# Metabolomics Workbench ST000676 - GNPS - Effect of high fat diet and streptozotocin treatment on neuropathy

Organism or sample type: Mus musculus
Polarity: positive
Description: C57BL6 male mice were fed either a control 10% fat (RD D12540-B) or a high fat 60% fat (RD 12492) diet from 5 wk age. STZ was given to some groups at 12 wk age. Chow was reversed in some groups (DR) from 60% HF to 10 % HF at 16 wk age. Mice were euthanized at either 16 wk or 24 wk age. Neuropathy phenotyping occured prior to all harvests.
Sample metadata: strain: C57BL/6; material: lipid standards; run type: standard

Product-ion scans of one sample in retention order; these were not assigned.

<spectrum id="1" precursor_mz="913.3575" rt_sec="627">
<MZ>609.866 610.873 608.860 611.878 612.883 613.888 607.852 614.895</MZ>
<intensity>100.0 91.0 87.6 59.3 35.9 19.5 8.7 3.2</intensity>
</spectrum>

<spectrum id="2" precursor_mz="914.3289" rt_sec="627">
<MZ>914.327 610.872 609.867 611.878 612.883 613.892 608.858 614.893 911.413</MZ>
<intensity>100.0 35.1 32.8 27.0 16.0 6.4 3.3 1.0 0.8</intensity>
</spectrum>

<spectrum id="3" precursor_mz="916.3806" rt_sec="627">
<MZ>611.878 612.885 613.890 610.871 614.893 913.413</MZ>
<intensity>100.0 92.9 43.2 13.2 5.8 2.1</intensity>
</spectrum>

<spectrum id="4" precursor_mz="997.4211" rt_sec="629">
<MZ>997.428 915.256 612.895</MZ>
<intensity>100.0 47.9 7.1</intensity>
</spectrum>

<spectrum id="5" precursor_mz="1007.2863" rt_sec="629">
<MZ>1007.283 922.300 925.338 925.303 963.319 653.887 924.326</MZ>
<intensity>100.0 58.4 10.9 9.6 7.1 4.9 2.0</intensity>
</spectrum>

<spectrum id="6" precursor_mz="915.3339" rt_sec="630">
<MZ>915.333 611.878 610.872 612.884 613.891 609.867 614.894</MZ>
<intensity>100.0 29.5 28.5 17.5 6.2 2.5 1.1</intensity>
</spectrum>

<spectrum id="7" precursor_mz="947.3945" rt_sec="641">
<MZ>947.389 643.937 642.924 644.943 611.879 612.886 610.870 641.918 645.959 610.895 640.915 613.874 613.899 645.921</MZ>
<intensity>100.0 14.2 12.9 6.7 4.8 4.8 3.7 2.5 2.4 2.4 1.2 0.9 0.9 0.7</intensity>
</spectrum>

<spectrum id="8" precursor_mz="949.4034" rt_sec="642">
<MZ>949.401 644.942 645.949 612.884 613.892 643.935 611.872 646.940 946.381</MZ>
<intensity>100.0 24.5 13.0 12.0 6.1 2.4 1.3 1.2 0.6</intensity>
</spectrum>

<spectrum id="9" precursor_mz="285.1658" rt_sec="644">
<MZ>285.165 226.993 155.031 181.014 229.106 173.040 165.001 142.084</MZ>
<intensity>100.0 24.8 19.5 9.2 6.1 4.7 2.0 0.6</intensity>
</spectrum>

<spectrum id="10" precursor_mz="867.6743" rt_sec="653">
<MZ>580.537 579.533 865.052 253.252 578.685</MZ>
<intensity>100.0 78.2 3.4 3.1 2.4</intensity>
</spectrum>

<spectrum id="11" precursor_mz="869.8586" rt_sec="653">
<MZ>581.540 582.542 580.537 579.532</MZ>
<intensity>100.0 78.4 56.2 14.2</intensity>
</spectrum>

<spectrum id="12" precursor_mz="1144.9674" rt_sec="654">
<MZ>866.821 579.534 579.553 935.565 871.781 1144.966 296.024</MZ>
<intensity>100.0 37.9 15.9 6.4 6.2 5.9 2.4</intensity>
</spectrum>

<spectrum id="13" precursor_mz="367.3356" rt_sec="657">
<MZ>88.113 89.117 367.336 322.309</MZ>
<intensity>100.0 33.3 14.8 2.3</intensity>
</spectrum>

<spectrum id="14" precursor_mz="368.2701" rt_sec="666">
<MZ>88.113 89.119 257.241 90.116</MZ>
<intensity>100.0 62.5 4.1 3.6</intensity>
</spectrum>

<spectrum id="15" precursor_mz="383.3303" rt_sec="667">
<MZ>383.328 301.138 74.104</MZ>
<intensity>100.0 89.9 3.6</intensity>
</spectrum>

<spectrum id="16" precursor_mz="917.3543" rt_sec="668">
<MZ>612.875 613.883 899.804 612.897 681.050 613.905 612.852 612.912 611.898</MZ>
<intensity>100.0 67.3 30.2 19.2 15.8 10.0 10.0 10.0 5.0</intensity>
</spectrum>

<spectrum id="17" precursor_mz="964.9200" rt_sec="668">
<MZ>964.920 685.429 88.115 904.737</MZ>
<intensity>100.0 9.3 7.5 4.8</intensity>
</spectrum>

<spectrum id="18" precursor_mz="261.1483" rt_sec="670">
<MZ>139.999 159.035 226.184 242.989 201.065 98.976 201.030 141.004 243.989 200.967 159.994 159.000 124.116 101.953</MZ>
<intensity>100.0 95.9 93.2 87.8 71.9 53.3 47.9 43.5 35.2 32.0 28.5 28.4 28.2 25.6</intensity>
</spectrum>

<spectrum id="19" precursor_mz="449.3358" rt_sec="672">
<MZ>449.341 59.063 301.133</MZ>
<intensity>100.0 56.7 1.4</intensity>
</spectrum>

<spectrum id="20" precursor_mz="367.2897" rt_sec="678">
<MZ>88.113 89.116</MZ>
<intensity>100.0 35.2</intensity>
</spectrum>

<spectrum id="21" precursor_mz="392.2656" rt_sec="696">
<MZ>149.023 150.026 167.034 280.162 168.037 279.158 71.087 262.152 113.133 57.073</MZ>
<intensity>100.0 49.4 15.1 10.6 7.3 5.5 3.7 3.1 2.8 2.0</intensity>
</spectrum>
